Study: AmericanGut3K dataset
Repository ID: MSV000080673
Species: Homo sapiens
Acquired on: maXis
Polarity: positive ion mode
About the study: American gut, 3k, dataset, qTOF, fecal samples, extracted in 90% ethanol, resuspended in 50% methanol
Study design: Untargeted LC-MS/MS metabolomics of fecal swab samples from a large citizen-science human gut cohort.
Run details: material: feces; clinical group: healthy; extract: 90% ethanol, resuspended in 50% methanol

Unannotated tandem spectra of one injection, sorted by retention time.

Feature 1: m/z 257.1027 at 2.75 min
MAIN PEAKS (15-100%) | 257.1035 205.0911 160.0445 147.0352 89.0616
OTHER PEAKS (0-15%) | 161.0645 204.0701 182.0599 183.0776 181.0587 249.0402 251.0805 148.0577 205.0145

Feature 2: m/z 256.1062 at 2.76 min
MAIN PEAKS (15-100%) | 256.1048 183.0768 161.0658 205.0882
OTHER PEAKS (0-15%) | 227.1054 146.0445 233.0652 147.0390 168.0529 163.0271 231.0288 155.0466 138.0365 196.0898

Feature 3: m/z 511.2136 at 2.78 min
MAIN PEAKS (15-100%) | 509.2213 511.2169
OTHER PEAKS (0-15%) | 451.2130 452.2170 393.2090 349.1847 468.7060 508.2260 224.1232 86.0997

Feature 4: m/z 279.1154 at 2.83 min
MAIN PEAKS (15-100%) | 279.1173 147.0383 160.0466 182.0604 204.0686 205.0141 179.0022 159.0472 138.0363
OTHER PEAKS (0-15%) | 257.1019 120.0788 207.0515 226.0855 231.0347

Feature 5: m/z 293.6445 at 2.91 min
MAIN PEAKS (15-100%) | 271.1307 251.0799 207.0535 277.0948 249.1164 233.0699 161.0640 174.0717 145.0164 218.0977 163.0269
OTHER PEAKS (0-15%) | 205.0899 189.0456 181.0390

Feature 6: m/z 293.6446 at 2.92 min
MAIN PEAKS (15-100%) | 271.1294 251.0805 207.0537 249.1148 233.0704 277.0954 196.0854 163.0272 145.0169 183.0762
OTHER PEAKS (0-15%) | 205.0891 218.0981 227.1041 240.1132

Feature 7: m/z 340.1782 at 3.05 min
MAIN PEAKS (15-100%) | 340.1782
OTHER PEAKS (0-15%) | 338.1714 89.0595 338.6710 337.6715 133.0843 188.1011 277.0925 155.0629 233.0683 337.1670 145.0827 251.0846 316.1105

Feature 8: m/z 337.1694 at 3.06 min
MAIN PEAKS (15-100%) | 337.1696
OTHER PEAKS (0-15%) | 89.0593 315.1573 251.0803 133.0864 233.0691 207.0534 188.1039 315.6590 166.0890 277.0951 144.0776 321.1202 262.1256

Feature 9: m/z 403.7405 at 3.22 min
MAIN PEAKS (15-100%) | 89.0596 133.0852 395.2276 177.1126 166.0903 188.1018 144.0775 232.1301 210.1172
OTHER PEAKS (0-15%) | 384.2362 384.7381 381.1956 221.1396 395.7289

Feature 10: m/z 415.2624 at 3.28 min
MAIN PEAKS (15-100%) | 89.0600 133.0854 177.1110 166.0902 221.1386 144.0773 188.1034
OTHER PEAKS (0-15%) | 406.2480 155.0993 413.2098 102.0675 199.1260 210.1177 87.0449

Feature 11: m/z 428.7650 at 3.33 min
MAIN PEAKS (15-100%) | 133.0854 89.0597 177.1119 155.0988 221.1356 102.0674
OTHER PEAKS (0-15%) | 80.0557 124.0808 146.0936 199.1266 87.0447 134.0885 90.0633 168.1058

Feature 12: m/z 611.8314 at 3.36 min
MAIN PEAKS (15-100%) | 611.8287 600.3359 608.3181 133.0850 608.8185 89.0604 600.8358 609.3234 177.1121
OTHER PEAKS (0-15%) | 393.2092 601.3484 345.1844 437.2335 394.2132

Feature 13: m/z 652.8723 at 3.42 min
MAIN PEAKS (15-100%) | 644.3618 133.0847 89.0600 644.8643 641.8835 633.3706 437.2308 393.2090 481.2590 261.1306 645.3683 349.1853 642.3823
OTHER PEAKS (0-15%) | 305.1584

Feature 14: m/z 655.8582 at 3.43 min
MAIN PEAKS (15-100%) | 655.8548 652.8527 644.3613 89.0602 133.0854 644.8596 652.3468 653.3651 177.1109
OTHER PEAKS (0-15%) | 481.2637 645.3667 437.2363 653.8671 393.2101

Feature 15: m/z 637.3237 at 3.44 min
MAIN PEAKS (15-100%) | 637.3239 344.1723 343.1633
OTHER PEAKS (0-15%) | 133.0850 89.0599 469.2579 345.1774 269.1294 633.8497 512.2344 635.3081 271.1426 634.3679 177.1086

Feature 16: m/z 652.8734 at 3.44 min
MAIN PEAKS (15-100%) | 89.0602 644.3629 133.0847 177.1118 644.8613 645.3677 437.2365 113.0582 481.2590 87.0428 371.2263
OTHER PEAKS (0-15%) | 239.1471 633.3721 272.1553

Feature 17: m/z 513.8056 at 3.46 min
MAIN PEAKS (15-100%) | 89.0598 133.0840 177.1115 505.2903 513.8069 505.7949 232.1302 166.0879 221.1373 210.1159 144.0774 254.1425 188.0995 298.1731

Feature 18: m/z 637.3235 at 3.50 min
MAIN PEAKS (15-100%) | 344.1724 637.3230 343.1647 345.1761
OTHER PEAKS (0-15%) | 469.2564 512.2403 470.2576 321.1783 285.1585 271.1425 269.1282 303.1714 513.2441 346.1770

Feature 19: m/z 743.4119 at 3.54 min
MAIN PEAKS (15-100%) | 743.4053 740.9202 732.4178 740.3995 89.0603 133.0865 741.4152 732.9118
OTHER PEAKS (0-15%) | 481.2624 177.1114 733.4147 437.2337 393.2081 525.2875

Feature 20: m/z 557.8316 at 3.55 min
MAIN PEAKS (15-100%) | 133.0853 89.0602 557.8311 177.1094 549.3276 549.8201 180.1008 243.1532 546.8405 221.1404 276.1571 547.3372 80.0557
OTHER PEAKS (0-15%) | 305.1871

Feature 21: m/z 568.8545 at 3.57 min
MAIN PEAKS (15-100%) | 133.0853 89.0594 177.1115 567.2969 221.1395 210.1163 188.1064 560.3461 144.0789
OTHER PEAKS (0-15%) | 87.0447 178.1132 155.1015 166.0882 254.1445

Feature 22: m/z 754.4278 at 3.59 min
MAIN PEAKS (15-100%) | 133.0854 89.0592 751.9573 754.4269 481.2643 177.1116 743.4467 349.1780 743.9357 525.2924 87.0453 199.0988 331.1763
OTHER PEAKS (0-15%) | 751.3741

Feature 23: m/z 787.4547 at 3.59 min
MAIN PEAKS (15-100%) | 784.9471 785.4496 133.0847 784.4261 89.0604 776.4413 785.9520 776.9475 177.1121 481.2583 525.2854 777.4462 437.2343
OTHER PEAKS (0-15%) | 784.8561

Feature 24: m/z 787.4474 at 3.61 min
MAIN PEAKS (15-100%) | 787.4373 784.9504 785.4521 133.0859 89.0604 784.4244 776.4397 776.9426
OTHER PEAKS (0-15%) | 177.1129 613.3409 777.4434 437.2360 525.2888 113.0585

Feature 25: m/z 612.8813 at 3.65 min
MAIN PEAKS (15-100%) | 611.3375 468.2479 593.3334 133.0854 344.1731 89.0602 343.1652 177.1115 594.3416 87.0447 210.1155 469.2514
OTHER PEAKS (0-15%) | 301.1556 103.0378

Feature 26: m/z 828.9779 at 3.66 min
MAIN PEAKS (15-100%) | 89.0611 828.9757 133.0851 826.4949 525.2861 817.9865 87.0431 155.0679 820.4678 820.9728 818.9929 283.1762 437.2358 657.3711

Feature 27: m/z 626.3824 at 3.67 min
MAIN PEAKS (15-100%) | 623.0320 624.0341 133.0857 89.0603 177.1131
OTHER PEAKS (0-15%) | 541.0101 221.1384 622.0298 199.1260 246.9194 265.1639 468.2467 180.1035 247.9346

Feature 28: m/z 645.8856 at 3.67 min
MAIN PEAKS (15-100%) | 89.0603 133.0883 177.1125 645.8882 637.3759 643.4073 155.0992 175.0932 265.1678
OTHER PEAKS (0-15%) | 634.9008 221.1365 466.2297 309.1904 635.3897

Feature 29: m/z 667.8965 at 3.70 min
MAIN PEAKS (15-100%) | 133.0864 89.0606 667.9012 177.1124 665.4094 665.9244 221.1397 144.0777 305.1893 656.9016 87.0429 254.1411 659.3886 199.1227

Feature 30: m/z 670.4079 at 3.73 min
MAIN PEAKS (15-100%) | 133.0845 177.1122 89.0610 221.1367 155.0981 180.1005 243.1494 668.9060 265.1626 124.0824 199.1262 166.0907 305.1783 134.0891

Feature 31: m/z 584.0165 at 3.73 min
MAIN PEAKS (15-100%) | 89.0597 133.0866 177.1131 581.3511 180.1022 221.1401 87.0448
OTHER PEAKS (0-15%) | 283.1773 195.1184 292.1670 99.0435 253.0880 415.2429 558.0129

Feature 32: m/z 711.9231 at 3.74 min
MAIN PEAKS (15-100%) | 709.4445 133.0852 711.9147 177.1111 703.4068 89.0603 709.9440 708.3650 243.1500 704.4251 222.1423 708.4129 700.9182 188.0386

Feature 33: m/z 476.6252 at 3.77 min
MAIN PEAKS (15-100%) | 133.0854 89.0587 177.1104 102.0690 155.1015 80.0551 124.0795 221.1372
OTHER PEAKS (0-15%) | 146.0931 199.1243 326.1595 180.1056 265.1609 401.1369

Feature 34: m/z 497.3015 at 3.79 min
MAIN PEAKS (15-100%) | 89.0605 133.0843 215.1271 177.1129 166.0868 146.0922 180.1000 124.0810 221.1374 188.1038 199.1234
OTHER PEAKS (0-15%) | 479.2874 495.2623 87.0443

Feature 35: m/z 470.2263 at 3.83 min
MAIN PEAKS (15-100%) | 345.1447 468.3099 470.2280 346.1486
OTHER PEAKS (0-15%) | 156.0775 317.1530 213.1004 468.2574 327.1329 126.0920 291.1258 422.3102 180.1037 447.1175

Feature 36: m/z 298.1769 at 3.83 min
MAIN PEAKS (15-100%) | 126.0896 83.0858 180.1001 152.0714 166.0855 272.1495 225.1344
OTHER PEAKS (0-15%) | 267.1433 124.0726 178.0848 269.1243 215.1269 283.1454 285.1589

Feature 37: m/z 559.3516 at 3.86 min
MAIN PEAKS (15-100%) | 215.1272 523.3110 216.1284 541.3242 303.1809 133.0843 259.1523 89.0602 559.3438
OTHER PEAKS (0-15%) | 557.3146 557.6387 180.1023 347.2026 197.1182

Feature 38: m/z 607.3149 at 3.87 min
MAIN PEAKS (15-100%) | 180.1015 303.1704 607.3221
OTHER PEAKS (0-15%) | 304.1728 329.1870 301.1552 181.1050 317.1506 482.2274 124.0757 164.0726 305.1825 315.1384 318.1559

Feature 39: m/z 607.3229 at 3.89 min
MAIN PEAKS (15-100%) | 607.3301 180.1016 303.1689
OTHER PEAKS (0-15%) | 304.1736 181.1060 482.2261 124.0747 182.1157 301.1551 419.2248 483.2306 182.0818 133.0844 317.1470

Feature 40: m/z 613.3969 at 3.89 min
MAIN PEAKS (15-100%) | 307.2016 182.1169 308.2065
OTHER PEAKS (0-15%) | 247.1787 180.1009 183.1196 610.3297 122.0974 181.1066 289.1899 309.2072 164.1072 303.1678 611.3458

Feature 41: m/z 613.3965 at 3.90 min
MAIN PEAKS (15-100%) | 307.2005 182.1176 308.2044 180.1014
OTHER PEAKS (0-15%) | 247.1800 611.3536 122.0968 303.1709 164.1077 329.1849 185.1174 610.3293 181.1082 183.1193

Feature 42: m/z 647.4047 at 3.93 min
MAIN PEAKS (15-100%) | 215.1269
OTHER PEAKS (0-15%) | 647.4020 89.0603 303.1787 133.0858 259.1527 629.3725 216.1304 611.3613 347.2029 180.1023 177.1123 125.0959 391.2286

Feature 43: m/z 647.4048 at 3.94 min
MAIN PEAKS (15-100%) | 215.1279 259.1549 647.4056 629.3848
OTHER PEAKS (0-15%) | 303.1820 89.0588 133.0873 611.3599 216.1307 125.0971 197.1176 630.3829 304.1872 115.0778

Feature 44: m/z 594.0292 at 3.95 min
MAIN PEAKS (15-100%) | 299.1753 591.3203 300.1793 470.2612 89.0601 345.1819 133.0843 592.3211
OTHER PEAKS (0-15%) | 177.1105 285.1575 155.0991 199.1263 301.1825 471.2641

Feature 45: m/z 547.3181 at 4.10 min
MAIN PEAKS (15-100%) | 547.3155 298.1662 422.2390
OTHER PEAKS (0-15%) | 297.1569 272.1511 545.3256 299.1736 133.0845 423.2533 180.0997 301.1875 146.0923 225.1377 300.1778

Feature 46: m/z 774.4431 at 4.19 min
MAIN PEAKS (15-100%) | 774.4461 357.1778 649.3627 180.1013 650.3578 358.1804 197.1076
OTHER PEAKS (0-15%) | 482.2647 470.2659 772.4469 151.1078 285.0711 648.3278 346.1855

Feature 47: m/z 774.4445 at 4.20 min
MAIN PEAKS (15-100%) | 357.1814 774.4435 649.3577 180.1020 650.3639 345.1853 197.1082 358.1851 772.4478
OTHER PEAKS (0-15%) | 303.1740 198.1099 411.2268 87.0420 445.2312

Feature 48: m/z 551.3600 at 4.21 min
MAIN PEAKS (15-100%) | 549.3448 300.1823 299.1754 551.3583 301.1898 426.2747
OTHER PEAKS (0-15%) | 425.2624 424.2617 529.2169 241.1675 427.2737 226.1439 240.1616 530.2225

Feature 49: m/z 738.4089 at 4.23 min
MAIN PEAKS (15-100%) | 180.1015 434.2278 738.4106
OTHER PEAKS (0-15%) | 305.1891 199.1341 181.1034 596.3472 435.2319 393.2198 83.0526 736.4625 309.9782 431.2613 470.2565

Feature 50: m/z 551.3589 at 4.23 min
MAIN PEAKS (15-100%) | 549.3450 300.1826 299.1739 551.3591 301.1893 426.2752 425.2647
OTHER PEAKS (0-15%) | 424.2573 227.1545 241.1710 225.1403 427.2736 271.1384 529.2170

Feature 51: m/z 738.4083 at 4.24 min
MAIN PEAKS (15-100%) | 180.1020 434.2290 738.4127
OTHER PEAKS (0-15%) | 181.1017 199.1313 435.2361 723.4036 597.3952 309.1442 345.1851 305.1766 168.1021 345.0923 177.2002

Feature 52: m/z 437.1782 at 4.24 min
MAIN PEAKS (15-100%) | 437.1815 377.1537 235.1313 175.1109 126.0942 180.1003 399.2947
OTHER PEAKS (0-15%) | 157.1034 121.1038 317.1303 381.2719 418.2988 159.1143 294.1842

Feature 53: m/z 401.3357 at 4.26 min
MAIN PEAKS (15-100%) | 401.3340
OTHER PEAKS (0-15%) | 365.2921 149.1372 200.1284 382.2714 383.2565 399.2726 383.3140 399.3091 143.0868 180.1011 265.1815 366.2973 168.1020

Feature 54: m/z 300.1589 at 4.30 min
MAIN PEAKS (15-100%) | 243.1483 300.1567 215.0726 169.0654 187.0733 141.0685 112.0765 86.0971 215.1175 164.1048 179.1273 149.0594 214.1109 197.0562

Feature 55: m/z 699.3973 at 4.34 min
MAIN PEAKS (15-100%) | 407.2154 282.1339 408.2188
OTHER PEAKS (0-15%) | 347.2001 210.1095 379.2277 303.1764 601.3786 192.1059 512.2175 280.1169 389.2030 596.3408 119.0815

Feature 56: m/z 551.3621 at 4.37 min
MAIN PEAKS (15-100%) | 551.3581 426.2737 301.1895 549.4008 427.2780
OTHER PEAKS (0-15%) | 549.3363 300.1803 295.2233 549.2862 293.1784 166.0846 155.1033 299.1725 303.1762

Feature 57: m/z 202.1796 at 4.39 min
MAIN PEAKS (15-100%) | 202.1815 174.1863
OTHER PEAKS (0-15%) | 184.1746 185.1130 195.9907 90.0561 156.1726 175.1865

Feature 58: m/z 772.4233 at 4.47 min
MAIN PEAKS (15-100%) | 772.4257 647.3410 429.1154 193.0511 471.2830 385.0944 452.2166 648.3492 221.1494 105.0719 653.8525
OTHER PEAKS (0-15%) | 197.1036 357.1766 477.1872

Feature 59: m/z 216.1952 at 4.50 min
MAIN PEAKS (15-100%) | 216.1991 174.1878 175.1897 156.1789 198.1818
OTHER PEAKS (0-15%) | 87.0472 153.9342 193.0300 199.1561

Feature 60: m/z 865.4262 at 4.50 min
MAIN PEAKS (15-100%) | 595.3497 596.3554 470.2637 345.1844 180.1019
OTHER PEAKS (0-15%) | 379.2995 573.2411 448.1622 359.0774 429.1223 341.1434 87.0483 597.3608 449.1616

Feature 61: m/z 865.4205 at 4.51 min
MAIN PEAKS (15-100%) | 595.3534 596.3486 470.2696 345.1842
OTHER PEAKS (0-15%) | 346.1834 573.2455 861.4197 471.2772 448.1582 383.3328 593.3429 430.1263 241.1738 396.3041

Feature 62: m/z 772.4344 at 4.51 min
MAIN PEAKS (15-100%) | 772.4246 357.1758 769.4067 180.0998 647.3494 316.1970 649.3464 770.4118 197.1027 395.2895
OTHER PEAKS (0-15%) | 482.2598 500.2584 522.2414 358.1783

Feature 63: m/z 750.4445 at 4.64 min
MAIN PEAKS (15-100%) | 180.1021 458.2650 305.1880
OTHER PEAKS (0-15%) | 154.0883 333.1826 166.0828 379.2997 459.2875 454.2203 460.2712 161.0631 126.0999 183.1341 133.0830

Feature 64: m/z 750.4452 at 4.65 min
MAIN PEAKS (15-100%) | 180.1010 458.2701 305.1847
OTHER PEAKS (0-15%) | 379.3015 134.0844 384.1732 163.0884 409.1573 455.2654 124.0746 225.9726 273.1784 166.0830 451.2823

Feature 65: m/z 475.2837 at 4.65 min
MAIN PEAKS (15-100%) | 473.2415 457.3045 473.3210 431.3023 472.3042 287.1845 225.1790 438.3013 143.0828 344.1476 377.1612 180.0963 317.1748 252.1066

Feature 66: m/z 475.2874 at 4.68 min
MAIN PEAKS (15-100%) | 475.2909 429.2871 473.3314 123.0800
OTHER PEAKS (0-15%) | 201.1275 249.1907 161.1260 147.1158 331.6850 210.1836 157.1002 172.1257 451.2002 458.2952

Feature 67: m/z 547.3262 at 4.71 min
MAIN PEAKS (15-100%) | 547.3340 545.3338 422.2449 180.0988 255.1473 297.1655 527.3058
OTHER PEAKS (0-15%) | 544.3143 533.3975 303.1714 484.3529 421.3879 545.2831 256.1917

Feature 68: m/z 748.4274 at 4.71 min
MAIN PEAKS (15-100%) | 456.2503 180.1019 331.1631 305.1869 748.4250 332.1559
OTHER PEAKS (0-15%) | 457.2426 449.2314 432.1825 531.1840 630.4304 746.1934 736.2842 375.8811

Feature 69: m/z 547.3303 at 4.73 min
MAIN PEAKS (15-100%) | 180.1007 547.3369 255.1505 545.3330 422.2426 305.1857 423.2446 544.3257 256.1540 424.2522
OTHER PEAKS (0-15%) | 134.0942 303.0668 181.1052 311.7241

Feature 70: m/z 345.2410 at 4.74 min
MAIN PEAKS (15-100%) | 345.2392
OTHER PEAKS (0-15%) | 167.0919 221.0932 173.0809 231.0102 281.1537 131.0697 177.0758 154.1296 273.1218 180.0979 241.2354 171.0684 171.0877

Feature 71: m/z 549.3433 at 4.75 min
MAIN PEAKS (15-100%) | 180.1014 257.1644 305.1855
OTHER PEAKS (0-15%) | 134.0965 258.1674 181.1063 549.3422 547.3445 306.1891 422.2393 132.0796 424.2602 299.1743 120.0814

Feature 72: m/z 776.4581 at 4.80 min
MAIN PEAKS (15-100%) | 484.2788 180.1010 359.1974 485.2782 305.1847
OTHER PEAKS (0-15%) | 776.4572 360.2033 181.1069 303.1725 486.2845 306.1931 138.0887 472.2763 166.0905

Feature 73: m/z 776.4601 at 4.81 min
MAIN PEAKS (15-100%) | 180.1012 484.2800 359.1963 485.2821 305.1841
OTHER PEAKS (0-15%) | 181.1044 303.1676 360.1990 776.4624 486.2813 306.1915 470.2639 285.1590

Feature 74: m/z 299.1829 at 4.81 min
MAIN PEAKS (15-100%) | 299.1823 180.1011 168.1010
OTHER PEAKS (0-15%) | 293.1840 181.1034 120.0818 126.0889 180.0298 169.1071 121.0872 108.0802 162.0882 134.0982 275.1758

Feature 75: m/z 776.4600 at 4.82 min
MAIN PEAKS (15-100%) | 484.2805 180.1013 359.1956 485.2839 305.1847
OTHER PEAKS (0-15%) | 181.1038 360.1985 303.1681 486.2866 306.1874 776.4664 166.0846 472.2798

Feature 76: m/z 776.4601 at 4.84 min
MAIN PEAKS (15-100%) | 484.2797 180.1015 359.1966 485.2833 305.1844
OTHER PEAKS (0-15%) | 181.1043 360.1995 303.1692 776.4637 486.2867 306.1921 126.0910 285.1577

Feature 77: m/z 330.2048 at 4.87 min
MAIN PEAKS (15-100%) | 330.2095 123.0432
OTHER PEAKS (0-15%) | 86.0971 293.2113 241.2163 320.6551 193.0871 243.0828 243.1434 328.1487 167.0178 133.0856 188.8253 153.1172

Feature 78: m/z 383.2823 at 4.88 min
MAIN PEAKS (15-100%) | 171.1376 172.1409
OTHER PEAKS (0-15%) | 365.2513 381.3069 133.0855 363.2993

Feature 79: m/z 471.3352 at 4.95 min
MAIN PEAKS (15-100%) | 171.1375 453.3050
OTHER PEAKS (0-15%) | 172.1420 454.3079 471.3357 89.0605 133.0853

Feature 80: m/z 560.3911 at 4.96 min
MAIN PEAKS (15-100%) | 171.1375 558.3846 541.3578
OTHER PEAKS (0-15%) | 172.1415 89.0597 542.3606 133.0862 560.3913 177.1120

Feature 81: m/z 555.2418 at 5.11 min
MAIN PEAKS (15-100%) | 553.2609 555.2441 495.2161 171.1371 173.1304 433.2135
OTHER PEAKS (0-15%) | 435.1955 373.1948 313.1765 493.2312 174.1322 187.1511 553.2130 195.1201

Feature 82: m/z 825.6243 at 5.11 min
MAIN PEAKS (15-100%) | 391.2849 355.2592 309.2577 371.2583 373.2772 392.2857 310.2588 335.2388 374.2790 215.1818
OTHER PEAKS (0-15%) | 171.1391 199.1467 821.5297 431.2459

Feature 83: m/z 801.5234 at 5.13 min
MAIN PEAKS (15-100%) | 411.2502 412.2540
OTHER PEAKS (0-15%) | 413.2635 799.5122 414.2676 801.5241

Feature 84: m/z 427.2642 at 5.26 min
MAIN PEAKS (15-100%) | 285.2425 286.2437 254.2496 408.2556
OTHER PEAKS (0-15%) | 365.2103 427.2639 407.2763 425.2567 157.1002 425.2115 164.8948 348.3282 378.2032 141.1274

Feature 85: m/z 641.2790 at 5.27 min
MAIN PEAKS (15-100%) | 641.2751 639.2983 199.1494 259.1675 581.2537
OTHER PEAKS (0-15%) | 579.2758 257.1965 351.2161 129.0682 180.0998 521.2426 522.2387 323.2581 133.1034

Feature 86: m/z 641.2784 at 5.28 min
MAIN PEAKS (15-100%) | 641.2780 639.2994 581.2653 145.1018
OTHER PEAKS (0-15%) | 579.2806 259.1661 131.0876 199.1462 399.2138 257.1940 117.0656 200.1470 132.0869 582.2661

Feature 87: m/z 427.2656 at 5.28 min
MAIN PEAKS (15-100%) | 285.2443 408.2559 286.2468 425.2541
OTHER PEAKS (0-15%) | 254.2482 142.0277 425.2912 121.1025 425.1975 161.1361 147.1163 407.2881 216.0659 288.2575

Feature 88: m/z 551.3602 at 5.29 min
MAIN PEAKS (15-100%) | 259.1795 180.1023 136.1129 305.1847 426.2721 260.1851
OTHER PEAKS (0-15%) | 181.1047 303.1689 133.0879 551.3547 301.1932 549.3427 159.1158 549.3729

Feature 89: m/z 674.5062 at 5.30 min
MAIN PEAKS (15-100%) | 674.5073 175.1315 657.4734 99.0840 117.0916 177.1136 659.4911 672.4708 180.1059
OTHER PEAKS (0-15%) | 121.1014 291.2099 201.1663 233.1733 599.2648

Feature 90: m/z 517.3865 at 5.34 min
MAIN PEAKS (15-100%) | 517.3838 515.3793 514.3687
OTHER PEAKS (0-15%) | 515.3384 187.1482 515.2909 227.1999 480.3219 235.1778 241.1909 258.8305 259.1063 219.2150 390.2999

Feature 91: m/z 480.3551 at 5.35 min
MAIN PEAKS (15-100%) | 480.3542 462.3472 478.3371 87.0442 405.1604 423.1654 461.3118 206.1036 460.3238 229.1597 423.2321 437.2406
OTHER PEAKS (0-15%) | 221.1501 143.0839
